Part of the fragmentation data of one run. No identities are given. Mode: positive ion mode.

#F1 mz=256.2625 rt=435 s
87.0498 : 14 | 99.1147 : 5 | 101.0839 : 2 | 102.0859 : 6 | 116.9713 : 11 | 118.0619 : 7 | 120.9876 : 6 | 130.1199 : 11 | 132.9886 : 7 | 133.0849 : 2 | 142.0311 : 5 | 163.1494 : 6 | 167.8555 : 7 | 173.0965 : 4 | 173.1566 : 4 | 213.1203 : 7 | 215.2064 : 10 | 219.2120 : 8 | 226.1303 : 3 | 233.2199 : 4 | 239.1521 : 10 | 239.1812 : 7 | 240.0840 : 7 | 245.1867 : 1 | 256.2650 : 100

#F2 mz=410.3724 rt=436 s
82.0269 : 35 | 114.0886 : 28 | 115.0974 : 34 | 133.0689 : 40 | 155.0474 : 33 | 163.1523 : 35 | 173.1331 : 31 | 184.1734 : 20 | 222.1329 : 34 | 252.2035 : 30 | 292.0961 : 30 | 292.2490 : 22 | 297.2907 : 40 | 325.1753 : 24 | 333.3174 : 24 | 338.3198 : 28 | 339.3482 : 27 | 341.2958 : 24 | 343.1200 : 35 | 347.3127 : 28 | 353.2776 : 22 | 373.2455 : 27 | 375.3342 : 31 | 376.3055 : 44 | 378.3291 : 30 | 393.3443 : 26 | 408.3504 : 27 | 410.3765 : 100

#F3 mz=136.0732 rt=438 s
94.9570 : 29 | 95.0636 : 34 | 101.0639 : 52 | 136.0763 : 100

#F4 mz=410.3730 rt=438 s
82.0323 : 21 | 107.0667 : 15 | 109.1006 : 19 | 111.0636 : 25 | 157.1313 : 18 | 164.9216 : 19 | 165.1412 : 15 | 166.0930 : 24 | 168.9545 : 16 | 180.9872 : 16 | 205.0992 : 27 | 300.2184 : 19 | 301.2389 : 17 | 302.2820 : 17 | 314.1489 : 18 | 331.2153 : 16 | 341.2772 : 21 | 346.3091 : 17 | 348.3210 : 33 | 349.2531 : 17 | 353.2746 : 16 | 364.3493 : 15 | 365.1581 : 15 | 373.2376 : 18 | 375.2338 : 17 | 376.3188 : 44 | 393.3560 : 15 | 410.3698 : 100

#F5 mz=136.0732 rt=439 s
81.0699 : 19 | 136.0730 : 100

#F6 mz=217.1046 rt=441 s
80.9492 : 26 | 97.9872 : 15 | 98.9860 : 29 | 124.1127 : 25 | 158.9057 : 22 | 158.9558 : 8 | 175.0716 : 21 | 177.0819 : 13 | 177.1692 : 16 | 178.0940 : 19 | 215.0896 : 16 | 217.1048 : 100

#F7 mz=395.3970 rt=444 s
97.0980 : 27 | 109.1005 : 30 | 120.9852 : 24 | 179.1222 : 30 | 186.9763 : 29 | 215.2003 : 26 | 246.9765 : 23 | 248.0932 : 40 | 254.0979 : 28 | 255.1035 : 20 | 277.9986 : 35 | 280.2407 : 21 | 297.2868 : 31 | 303.0772 : 25 | 303.1811 : 28 | 313.2085 : 23 | 351.3626 : 28 | 353.2882 : 25 | 353.4116 : 24 | 359.0628 : 28 | 371.9056 : 28 | 372.2393 : 26 | 378.3981 : 35 | 379.3744 : 22 | 392.6540 : 22 | 393.2255 : 27 | 393.3950 : 40 | 395.3964 : 100

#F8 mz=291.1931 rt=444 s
107.0666 : 42 | 127.0738 : 30 | 137.0567 : 25 | 161.0585 : 100 | 162.0599 : 54 | 162.1476 : 11 | 165.0133 : 33 | 179.0655 : 75 | 180.0707 : 33 | 208.1225 : 30 | 219.1658 : 32 | 237.1129 : 23 | 244.0917 : 23 | 270.0343 : 11

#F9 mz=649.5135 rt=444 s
117.0873 : 35 | 169.2155 : 55 | 177.1121 : 37 | 183.0497 : 33 | 211.1220 : 49 | 239.0794 : 41 | 253.2113 : 44 | 257.0092 : 38 | 257.0634 : 35 | 296.1019 : 45 | 311.3323 : 38 | 333.2081 : 35 | 355.1854 : 39 | 369.3636 : 45 | 373.2296 : 39 | 432.1829 : 38 | 445.2838 : 48 | 488.3324 : 36 | 489.3424 : 35 | 495.3022 : 42 | 524.3895 : 41 | 564.3928 : 45 | 612.9191 : 42 | 640.9945 : 41 | 646.5232 : 47 | 647.0339 : 46 | 647.3070 : 38 | 649.5149 : 100

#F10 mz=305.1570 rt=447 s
109.0985 : 15 | 154.0067 : 7 | 154.9457 : 14 | 165.1181 : 17 | 169.0475 : 8 | 194.7741 : 12 | 219.1734 : 14 | 228.9250 : 15 | 254.9734 : 6 | 260.9446 : 19 | 262.7559 : 13 | 270.8681 : 15 | 288.2416 : 20 | 302.3578 : 14 | 305.1551 : 100

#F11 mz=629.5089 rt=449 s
85.1009 : 46 | 113.1264 : 43 | 115.0781 : 40 | 133.0854 : 100 | 135.0993 : 41 | 155.1859 : 49 | 175.1343 : 39 | 206.8911 : 43 | 228.9160 : 34 | 233.1923 : 37 | 234.1801 : 39 | 235.7984 : 49 | 253.2810 : 39 | 254.2818 : 46 | 262.1987 : 61 | 289.1741 : 41 | 291.1451 : 41 | 293.1705 : 39 | 301.1421 : 41 | 301.2111 : 36 | 302.0571 : 39 | 304.3246 : 35 | 311.1606 : 39 | 340.9245 : 43 | 525.9115 : 54 | 535.8566 : 48 | 571.2484 : 33 | 626.8834 : 41

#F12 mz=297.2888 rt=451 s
100.1107 : 58 | 123.1202 : 47 | 167.1194 : 53 | 168.8563 : 47 | 169.0656 : 33 | 221.8572 : 5 | 240.8412 : 52 | 244.1104 : 23 | 254.2787 : 51 | 257.2505 : 43 | 265.1560 : 52 | 295.2883 : 49 | 297.2891 : 100

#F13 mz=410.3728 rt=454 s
83.0221 : 47 | 91.0514 : 56 | 109.0965 : 45 | 119.0837 : 41 | 168.1801 : 60 | 171.1375 : 39 | 178.1126 : 49 | 198.0622 : 44 | 210.0517 : 58 | 265.2467 : 61 | 269.2184 : 41 | 279.2599 : 45 | 287.8740 : 49 | 304.8210 : 42 | 311.2975 : 46 | 320.2926 : 55 | 321.3211 : 41 | 348.3186 : 91 | 350.3388 : 45 | 353.2811 : 39 | 366.3482 : 58 | 370.1941 : 39 | 376.3189 : 100 | 376.4479 : 40 | 383.0965 : 59 | 391.3376 : 49 | 408.3578 : 58 | 408.6957 : 49

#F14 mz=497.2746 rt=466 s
124.0881 : 16 | 136.1038 : 21 | 177.1185 : 13 | 184.8912 : 18 | 192.0998 : 17 | 203.1387 : 21 | 205.0559 : 18 | 210.0541 : 15 | 224.0739 : 20 | 237.1799 : 15 | 239.1435 : 14 | 244.8435 : 11 | 264.0526 : 14 | 272.1288 : 15 | 322.2053 : 17 | 323.3090 : 12 | 354.2112 : 21 | 362.3469 : 19 | 429.0630 : 13 | 437.2434 : 13 | 441.1975 : 15 | 442.3176 : 15 | 458.3240 : 20 | 470.3452 : 15 | 477.3042 : 16 | 478.2081 : 17 | 491.3314 : 17 | 497.2792 : 100

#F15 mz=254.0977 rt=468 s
83.0943 : 18 | 89.0626 : 14 | 112.0502 : 10 | 133.9852 : 12 | 140.0378 : 13 | 143.1345 : 12 | 168.1101 : 15 | 172.0944 : 43 | 173.1041 : 11 | 173.1299 : 14 | 177.1106 : 12 | 186.1125 : 32 | 213.1138 : 18 | 214.1192 : 17 | 220.9071 : 12 | 231.1349 : 16 | 232.0244 : 6 | 233.0461 : 9 | 239.1473 : 29 | 241.8538 : 10 | 254.0974 : 100

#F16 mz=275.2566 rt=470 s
95.0827 : 9 | 99.1124 : 13 | 115.0715 : 14 | 117.0893 : 14 | 121.1010 : 13 | 125.0979 : 15 | 142.0639 : 13 | 149.1551 : 18 | 159.1412 : 18 | 255.9646 : 7 | 256.1682 : 9 | 257.1269 : 10 | 257.2447 : 100 | 258.2434 : 36 | 269.8478 : 6 | 272.6967 : 4 | 275.2547 : 16

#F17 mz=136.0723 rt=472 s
80.9875 : 13 | 92.9813 : 2 | 94.0619 : 18 | 136.0710 : 100

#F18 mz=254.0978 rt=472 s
77.0030 : 11 | 85.0633 : 11 | 87.0459 : 29 | 91.9718 : 10 | 139.9838 : 12 | 143.8634 : 15 | 172.0253 : 24 | 172.0978 : 100 | 173.0948 : 20 | 184.8914 : 16 | 194.0781 : 8 | 199.0845 : 8 | 239.1393 : 21 | 241.0754 : 8 | 244.1426 : 20 | 254.0986 : 60

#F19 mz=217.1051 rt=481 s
77.0083 : 2 | 80.9464 : 17 | 121.1012 : 18 | 131.1697 : 12 | 136.0763 : 13 | 148.9296 : 14 | 159.1038 : 15 | 163.1137 : 14 | 176.9496 : 15 | 186.1183 : 18 | 199.1072 : 20 | 199.9975 : 12 | 217.1026 : 100

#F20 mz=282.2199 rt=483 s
93.0716 : 22 | 115.0973 : 40 | 166.1007 : 16 | 177.1693 : 36 | 177.2302 : 11 | 181.1530 : 17 | 190.8788 : 21 | 210.1296 : 19 | 238.2626 : 10 | 247.2393 : 26 | 282.2223 : 100

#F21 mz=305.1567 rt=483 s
88.0730 : 20 | 113.0947 : 15 | 113.1095 : 3 | 121.0094 : 15 | 132.9840 : 16 | 191.0822 : 11 | 218.1123 : 12 | 221.0732 : 13 | 226.9082 : 2 | 232.0856 : 12 | 246.0871 : 15 | 249.1368 : 12 | 249.9760 : 11 | 303.1413 : 12 | 305.1530 : 100

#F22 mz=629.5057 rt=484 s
75.0408 : 39 | 85.1023 : 39 | 111.1118 : 32 | 113.1328 : 31 | 115.0760 : 43 | 117.0891 : 86 | 141.1628 : 38 | 155.1786 : 71 | 175.1312 : 100 | 181.1959 : 34 | 185.1730 : 49 | 195.1463 : 34 | 224.0720 : 41 | 233.1788 : 71 | 234.1818 : 45 | 251.1247 : 43 | 253.2836 : 31 | 285.1247 : 32 | 291.2202 : 84 | 292.2184 : 41 | 309.2245 : 31 | 311.3321 : 31 | 369.3776 : 38 | 406.3359 : 34 | 480.2813 : 32 | 542.3799 : 34 | 604.7959 : 31 | 627.3968 : 35

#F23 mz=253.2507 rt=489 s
87.0462 : 41 | 95.0850 : 32 | 101.0540 : 31 | 107.0833 : 34 | 109.1007 : 40 | 137.1291 : 28 | 140.0030 : 31 | 155.1812 : 21 | 169.9770 : 16 | 172.0977 : 100 | 172.8063 : 9 | 190.0175 : 29 | 196.1031 : 30 | 213.1697 : 35 | 214.1207 : 39 | 247.9716 : 18

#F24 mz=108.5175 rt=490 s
98.0154 : 100

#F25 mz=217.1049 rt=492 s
80.9486 : 10 | 137.0715 : 12 | 140.0036 : 13 | 156.9328 : 3 | 173.1103 : 13 | 217.1066 : 100

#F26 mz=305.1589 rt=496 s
90.9782 : 18 | 104.0080 : 23 | 154.0920 : 20 | 169.0490 : 27 | 170.9621 : 20 | 212.0580 : 18 | 219.0723 : 9 | 238.0835 : 19 | 239.9985 : 2 | 243.1195 : 22 | 249.1362 : 22 | 269.1260 : 14 | 285.2814 : 23 | 290.1545 : 10 | 303.2046 : 21 | 305.1593 : 100

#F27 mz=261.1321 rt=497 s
137.1697 : 1 | 161.1304 : 7 | 177.0993 : 11 | 199.0809 : 5 | 204.0800 : 5 | 216.1220 : 7 | 219.1195 : 2 | 220.8682 : 11 | 259.1196 : 8 | 261.1311 : 100

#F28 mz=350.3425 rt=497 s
93.0724 : 13 | 95.0857 : 10 | 110.0589 : 12 | 123.1198 : 16 | 141.1049 : 10 | 156.1249 : 10 | 156.1746 : 9 | 165.1167 : 11 | 179.0733 : 12 | 179.1824 : 9 | 191.1112 : 12 | 195.0396 : 13 | 210.1890 : 11 | 221.2022 : 10 | 224.9109 : 10 | 233.0972 : 10 | 238.1633 : 13 | 250.2390 : 9 | 261.2587 : 9 | 264.1783 : 10 | 277.2161 : 9 | 280.0303 : 10 | 292.3363 : 12 | 304.2650 : 20 | 306.3111 : 10 | 331.3375 : 10 | 348.2832 : 9 | 350.3417 : 100

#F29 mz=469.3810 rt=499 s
133.0905 : 15 | 134.9987 : 19 | 167.0797 : 17 | 185.8920 : 11 | 197.0633 : 19 | 198.0638 : 12 | 203.0898 : 16 | 224.0796 : 21 | 259.1450 : 15 | 265.1582 : 12 | 268.0962 : 10 | 284.8315 : 16 | 313.1126 : 13 | 329.1730 : 12 | 354.8776 : 16 | 379.3883 : 13 | 380.3609 : 16 | 404.9454 : 13 | 410.3807 : 10 | 452.2116 : 11 | 452.3427 : 10 | 461.8385 : 17 | 466.4919 : 18 | 467.1862 : 18 | 467.2163 : 16 | 467.3722 : 31 | 467.4914 : 11 | 469.3810 : 100

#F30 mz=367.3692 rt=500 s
80.9452 : 20 | 129.1045 : 27 | 134.1038 : 19 | 161.0621 : 28 | 169.1289 : 20 | 185.1621 : 20 | 198.8619 : 28 | 201.1084 : 29 | 206.0956 : 27 | 208.2074 : 26 | 209.1638 : 29 | 224.0824 : 26 | 224.2402 : 26 | 226.9517 : 30 | 227.2153 : 28 | 249.2521 : 23 | 286.2322 : 31 | 292.2645 : 26 | 309.2930 : 33 | 320.2593 : 21 | 322.3456 : 39 | 344.3423 : 34 | 344.9329 : 19 | 349.2555 : 22 | 349.3484 : 27 | 365.3500 : 43 | 365.4380 : 21 | 367.3701 : 100

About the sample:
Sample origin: Pan troglodytes
Acquired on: maXis
Preparation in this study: Skin swabs extracted; C18 reversed-phase LC-MS/MS, positive mode, maXis qTOF.
Sample: material: skin swab; method: C18 reversed-phase, positive mode, maXis
Data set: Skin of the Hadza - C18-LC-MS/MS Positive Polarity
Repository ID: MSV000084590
